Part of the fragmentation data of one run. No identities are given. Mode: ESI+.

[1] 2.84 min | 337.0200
|| m/e || Relative intensity ||
|| 141.1143 || 390 ||
|| 150.9474 || 246 ||
|| 152.1917 || 123 ||
|| 159.0359 || 272 ||
|| 163.0509 || 999 ||
|| 175.1065 || 244 ||
|| 185.1015 || 156 ||
|| 187.1219 || 156 ||
|| 193.0617 || 111 ||
|| 227.1158 || 316 ||
|| 238.0547 || 170 ||
|| 239.1667 || 464 ||
|| 255.0506 || 350 ||
|| 272.1869 || 138 ||
|| 275.1068 || 149 ||
|| 276.1990 || 166 ||
|| 291.1604 || 214 ||
|| 307.0334 || 171 ||
|| 308.0376 || 202 ||
|| 310.3729 || 152 ||
|| 318.2515 || 535 ||
|| 319.2415 || 634 ||

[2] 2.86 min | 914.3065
|| m/e || Relative intensity ||
|| 449.2511 || 196 ||
|| 497.3580 || 282 ||
|| 564.8250 || 430 ||
|| 597.4438 || 172 ||
|| 601.4792 || 165 ||
|| 709.3367 || 181 ||
|| 761.1392 || 150 ||
|| 811.0355 || 144 ||
|| 824.2811 || 224 ||
|| 826.5447 || 228 ||
|| 832.5753 || 127 ||
|| 856.4496 || 182 ||
|| 868.6102 || 304 ||
|| 869.6449 || 228 ||
|| 870.4901 || 324 ||
|| 878.7375 || 228 ||
|| 879.4642 || 157 ||
|| 895.6191 || 441 ||
|| 896.5847 || 999 ||
|| 897.4425 || 921 ||
|| 904.7881 || 792 ||
|| 905.9934 || 553 ||

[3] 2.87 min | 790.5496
|| m/e || Relative intensity ||
|| 524.4498 || 43 ||
|| 567.7222 || 36 ||
|| 605.6696 || 999 ||
|| 692.5382 || 35 ||
|| 706.7201 || 43 ||
|| 727.5215 || 54 ||
|| 768.4485 || 43 ||
|| 772.6003 || 104 ||
|| 773.5918 || 74 ||

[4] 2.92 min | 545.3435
|| m/e || Relative intensity ||
|| 347.7442 || 88 ||
|| 363.2872 || 122 ||
|| 413.1674 || 125 ||
|| 453.6919 || 120 ||
|| 487.7026 || 119 ||
|| 489.2344 || 184 ||
|| 500.1333 || 355 ||
|| 500.7704 || 129 ||
|| 501.4695 || 166 ||
|| 502.3872 || 95 ||
|| 509.1540 || 259 ||
|| 510.2313 || 180 ||
|| 520.0176 || 116 ||
|| 526.5161 || 129 ||
|| 527.3218 || 999 ||
|| 528.3733 || 633 ||
|| 530.5762 || 96 ||
|| 536.5215 || 232 ||
|| 537.3843 || 160 ||
|| 538.8787 || 238 ||
|| 539.5573 || 132 ||
|| 541.6887 || 116 ||

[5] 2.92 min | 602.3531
|| m/e || Relative intensity ||
|| 157.1961 || 113 ||
|| 177.2301 || 97 ||
|| 265.2961 || 102 ||
|| 294.9633 || 88 ||
|| 317.1956 || 155 ||
|| 338.0527 || 91 ||
|| 339.3015 || 116 ||
|| 411.2826 || 157 ||
|| 420.3017 || 90 ||
|| 498.4157 || 138 ||
|| 521.3242 || 108 ||
|| 540.0733 || 118 ||
|| 545.2116 || 182 ||
|| 559.5396 || 321 ||
|| 566.5763 || 98 ||
|| 572.9742 || 436 ||
|| 574.2773 || 307 ||
|| 579.4692 || 230 ||
|| 581.3354 || 687 ||
|| 584.5255 || 999 ||
|| 585.4996 || 212 ||
|| 589.9719 || 319 ||

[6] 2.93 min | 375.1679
|| m/e || Relative intensity ||
|| 263.0433 || 466 ||
|| 319.1050 || 999 ||
|| 375.1671 || 533 ||

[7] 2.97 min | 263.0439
|| m/e || Relative intensity ||
|| 113.1097 || 62 ||
|| 120.0456 || 37 ||
|| 131.0738 || 42 ||
|| 159.0203 || 136 ||
|| 161.0407 || 86 ||
|| 161.9764 || 75 ||
|| 162.9901 || 76 ||
|| 165.0674 || 119 ||
|| 167.1313 || 92 ||
|| 174.9773 || 111 ||
|| 179.0073 || 80 ||
|| 183.1135 || 167 ||
|| 184.0540 || 71 ||
|| 187.0576 || 58 ||
|| 189.8260 || 40 ||
|| 193.0070 || 56 ||
|| 213.2123 || 71 ||
|| 217.1457 || 102 ||
|| 227.0238 || 35 ||
|| 235.1832 || 182 ||
|| 245.0762 || 999 ||
|| 246.2409 || 261 ||

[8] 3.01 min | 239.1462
|| m/e || Relative intensity ||
|| 133.0842 || 999 ||
|| 151.0945 || 74 ||
|| 177.1095 || 100 ||
|| 195.1199 || 72 ||
|| 221.0679 || 30 ||
|| 239.1466 || 112 ||

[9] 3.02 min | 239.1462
|| m/e || Relative intensity ||
|| 89.0617 || 179 ||
|| 132.9987 || 999 ||
|| 151.0405 || 136 ||
|| 177.0276 || 365 ||
|| 195.1351 || 114 ||
|| 221.1075 || 180 ||

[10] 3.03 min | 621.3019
|| m/e || Relative intensity ||
|| 239.0435 || 54 ||
|| 241.2634 || 71 ||
|| 243.1502 || 38 ||
|| 271.2249 || 162 ||
|| 279.1127 || 93 ||
|| 281.2588 || 56 ||
|| 335.1785 || 155 ||
|| 351.2725 || 54 ||
|| 361.2838 || 115 ||
|| 377.0577 || 104 ||
|| 393.2229 || 45 ||
|| 433.1781 || 408 ||
|| 453.1317 || 70 ||
|| 496.1053 || 57 ||
|| 509.2495 || 540 ||
|| 559.4479 || 54 ||
|| 565.3137 || 999 ||
|| 575.1864 || 37 ||
|| 577.2844 || 49 ||
|| 599.6381 || 45 ||
|| 603.0411 || 202 ||
|| 603.9832 || 248 ||

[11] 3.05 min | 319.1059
|| m/e || Relative intensity ||
|| 151.1230 || 135 ||
|| 257.2530 || 36 ||
|| 259.2342 || 34 ||
|| 263.0093 || 999 ||
|| 273.2486 || 69 ||
|| 301.2348 || 269 ||
|| 302.2769 || 47 ||

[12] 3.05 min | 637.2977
|| m/e || Relative intensity ||
|| 114.0900 || 30 ||
|| 147.1148 || 145 ||
|| 184.0708 || 33 ||
|| 239.0434 || 91 ||
|| 295.1052 || 45 ||
|| 337.0192 || 626 ||
|| 393.0812 || 714 ||
|| 469.1114 || 235 ||
|| 525.1725 || 917 ||
|| 581.2349 || 999 ||
|| 637.2953 || 88 ||

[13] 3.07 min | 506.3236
|| m/e || Relative intensity ||
|| 97.0639 || 46 ||
|| 108.0430 || 999 ||
|| 109.0462 || 292 ||
|| 114.0900 || 139 ||
|| 131.0680 || 85 ||
|| 133.0839 || 189 ||
|| 184.0691 || 54 ||
|| 189.8793 || 48 ||
|| 212.9321 || 45 ||
|| 216.9704 || 45 ||
|| 377.1729 || 76 ||
|| 394.3124 || 39 ||
|| 413.0395 || 86 ||
|| 446.7856 || 38 ||
|| 456.7605 || 54 ||
|| 460.6690 || 433 ||
|| 470.6651 || 267 ||
|| 489.1306 || 65 ||

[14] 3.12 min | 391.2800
|| m/e || Relative intensity ||
|| 113.0623 || 303 ||
|| 114.0280 || 35 ||
|| 148.9453 || 929 ||
|| 166.9292 || 226 ||
|| 229.0858 || 31 ||
|| 260.9879 || 236 ||
|| 279.0764 || 999 ||
|| 325.6780 || 47 ||
|| 340.2545 || 91 ||
|| 345.1715 || 33 ||
|| 349.1665 || 46 ||
|| 350.2791 || 35 ||
|| 355.0235 || 33 ||
|| 373.2014 || 302 ||
|| 374.0987 || 440 ||
|| 382.1585 || 288 ||
|| 382.8235 || 86 ||

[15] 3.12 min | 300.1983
|| m/e || Relative intensity ||
|| 99.0431 || 81 ||
|| 102.0903 || 345 ||
|| 108.1351 || 61 ||
|| 114.0896 || 68 ||
|| 116.8390 || 61 ||
|| 118.0053 || 60 ||
|| 119.0276 || 61 ||
|| 123.1154 || 306 ||
|| 132.1044 || 65 ||
|| 133.0843 || 999 ||
|| 135.0784 || 169 ||
|| 136.0600 || 866 ||
|| 139.0455 || 62 ||
|| 177.1093 || 260 ||
|| 193.1363 || 304 ||
|| 216.1197 || 454 ||
|| 225.1237 || 65 ||
|| 239.1443 || 110 ||
|| 256.2877 || 60 ||
|| 283.0776 || 139 ||
|| 283.1714 || 634 ||
|| 300.1951 || 317 ||

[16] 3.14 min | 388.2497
|| m/e || Relative intensity ||
|| 133.0842 || 999 ||
|| 177.1096 || 275 ||
|| 221.1351 || 40 ||
|| 283.1711 || 34 ||
|| 327.1964 || 48 ||
|| 371.2224 || 195 ||

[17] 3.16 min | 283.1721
|| m/e || Relative intensity ||
|| 89.0492 || 360 ||
|| 133.0109 || 780 ||
|| 177.0530 || 999 ||
|| 195.1502 || 196 ||
|| 221.0693 || 134 ||
|| 239.1671 || 214 ||
|| 265.2067 || 185 ||

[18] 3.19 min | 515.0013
|| m/e || Relative intensity ||
|| 104.9911 || 354 ||
|| 186.9929 || 999 ||
|| 268.9948 || 548 ||

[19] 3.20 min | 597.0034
|| m/e || Relative intensity ||
|| 104.9911 || 323 ||
|| 186.9928 || 999 ||
|| 268.9947 || 919 ||

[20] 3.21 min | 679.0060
|| m/e || Relative intensity ||
|| 104.9911 || 110 ||
|| 186.9929 || 434 ||
|| 268.9948 || 999 ||

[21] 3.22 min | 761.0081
|| m/e || Relative intensity ||
|| 104.9910 || 367 ||
|| 186.9928 || 999 ||
|| 268.9947 || 801 ||

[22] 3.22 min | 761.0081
|| m/e || Relative intensity ||
|| 433.0304 || 53 ||
|| 515.0405 || 173 ||
|| 596.9827 || 999 ||
|| 679.0167 || 443 ||

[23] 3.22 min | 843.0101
|| m/e || Relative intensity ||
|| 514.9767 || 232 ||
|| 596.9479 || 77 ||
|| 677.7062 || 32 ||
|| 678.9521 || 999 ||
|| 761.0200 || 369 ||

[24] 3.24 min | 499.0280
|| m/e || Relative intensity ||
|| 104.9911 || 462 ||
|| 171.0194 || 186 ||
|| 186.9929 || 999 ||
|| 253.0212 || 186 ||
|| 268.9948 || 461 ||

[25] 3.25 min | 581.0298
|| m/e || Relative intensity ||
|| 104.9910 || 362 ||
|| 171.0193 || 76 ||
|| 186.9928 || 999 ||
|| 253.0209 || 155 ||
|| 268.9947 || 737 ||

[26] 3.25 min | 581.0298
|| m/e || Relative intensity ||
|| 417.0273 || 373 ||
|| 432.9993 || 568 ||
|| 499.0463 || 999 ||
|| 514.9851 || 35 ||

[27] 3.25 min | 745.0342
|| m/e || Relative intensity ||
|| 104.9910 || 115 ||
|| 186.9928 || 394 ||
|| 253.0213 || 104 ||
|| 268.9948 || 999 ||

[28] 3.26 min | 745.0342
|| m/e || Relative intensity ||
|| 417.0599 || 31 ||
|| 433.0369 || 33 ||
|| 499.0165 || 123 ||
|| 514.9996 || 73 ||
|| 581.0017 || 999 ||
|| 596.9927 || 530 ||
|| 663.0138 || 561 ||
|| 684.9220 || 39 ||
|| 713.0282 || 32 ||

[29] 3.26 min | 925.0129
|| m/e || Relative intensity ||
|| 432.8650 || 100 ||
|| 436.2375 || 89 ||
|| 515.8658 || 50 ||
|| 537.3064 || 58 ||
|| 559.2660 || 62 ||
|| 563.2413 || 55 ||
|| 578.5776 || 108 ||
|| 581.1611 || 87 ||
|| 596.9988 || 196 ||
|| 724.5942 || 48 ||
|| 761.1299 || 521 ||
|| 761.8829 || 55 ||
|| 843.0435 || 999 ||
|| 850.8218 || 83 ||
|| 881.2917 || 60 ||
|| 887.5293 || 59 ||
|| 892.3909 || 156 ||
|| 897.6072 || 49 ||
|| 901.3206 || 65 ||
|| 907.5699 || 149 ||
|| 910.8424 || 310 ||
|| 915.8663 || 74 ||

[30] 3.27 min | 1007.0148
|| m/e || Relative intensity ||
|| 605.3301 || 111 ||
|| 679.1327 || 303 ||
|| 761.0320 || 180 ||
|| 783.5750 || 133 ||
|| 842.6316 || 999 ||
|| 843.2712 || 175 ||
|| 859.7057 || 454 ||
|| 909.2959 || 75 ||
|| 925.0684 || 780 ||
|| 931.1356 || 308 ||
|| 947.6929 || 70 ||
|| 956.1832 || 136 ||
|| 962.9718 || 214 ||
|| 968.5996 || 288 ||
|| 977.9622 || 109 ||
|| 980.6960 || 112 ||
|| 985.8649 || 170 ||
|| 986.5752 || 145 ||
|| 988.6523 || 240 ||
|| 989.6700 || 570 ||
|| 999.7162 || 230 ||
|| 1005.3151 || 122 ||

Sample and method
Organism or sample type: Homo sapiens
MS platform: LTQ Orbitrap Velos
Preparation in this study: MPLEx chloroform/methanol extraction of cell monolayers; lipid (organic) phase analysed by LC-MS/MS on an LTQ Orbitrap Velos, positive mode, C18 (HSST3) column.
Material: cultured lung cells, lipid extract
Extract: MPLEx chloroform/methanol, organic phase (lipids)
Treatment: pandemic H1N1 influenza virus (Cal04)
Method: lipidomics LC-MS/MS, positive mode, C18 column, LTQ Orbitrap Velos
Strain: Calu-3
Time: 7 h
Project: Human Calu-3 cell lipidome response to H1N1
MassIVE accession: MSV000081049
